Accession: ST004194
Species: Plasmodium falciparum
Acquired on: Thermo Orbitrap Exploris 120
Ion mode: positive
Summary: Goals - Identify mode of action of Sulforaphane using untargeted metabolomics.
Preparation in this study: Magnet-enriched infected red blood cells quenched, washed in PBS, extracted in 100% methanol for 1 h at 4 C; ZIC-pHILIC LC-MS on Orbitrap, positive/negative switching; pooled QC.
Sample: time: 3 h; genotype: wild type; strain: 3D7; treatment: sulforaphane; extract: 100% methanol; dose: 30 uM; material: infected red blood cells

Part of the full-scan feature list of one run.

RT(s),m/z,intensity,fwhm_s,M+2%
1077,644.499,4.0e5,6,-
1077,193.134,4.0e5,82,-
1077,279.093,3.5e5,12,-
1077,413.298,3.5e5,7,-
1077,539.417,3.0e5,6,-
1077,291.207,2.9e5,8,-
1078,228.173,1.4e6,41,-
1078,352.306,1.2e6,24,-
1078,187.126,7.8e5,24,-
1078,686.201,7.0e5,21,-
1078,676.227,6.3e5,7,-
1078,526.372,5.9e5,36,-
1078,453.436,3.1e5,4,-
1078,412.305,3.0e5,6,-
1078,679.593,3.0e5,6,-
1078,645.309,1.5e6,25,-
1078,396.332,1.2e6,26,-
1078,454.367,1.1e6,9,-
1078,453.304,8.9e5,9,-
1078,679.441,6.8e5,10,-
1078,667.120,6.7e5,5,-
1078,453.284,6.3e5,12,-
1078,624.236,6.1e5,19,-
1078,243.170,5.5e5,25,-
1078,843.348,4.6e5,16,-
1078,453.406,4.5e5,7,-
1078,453.257,4.4e5,7,-
1078,316.260,3.8e5,17,-
1078,671.724,3.6e5,8,-
1078,180.102,3.6e5,10,-
1078,453.423,3.3e5,14,-
1078,331.254,3.3e5,10,-
1078,769.601,3.1e5,5,-
1079,308.280,9.6e5,16,-
1079,351.251,4.9e5,7,-
1080,620.483,6.8e5,13,-
1080,453.276,5.0e5,8,-
1080,113.071,4.0e5,92,-
1080,369.238,3.0e5,10,-
1081,842.345,8.3e5,15,-
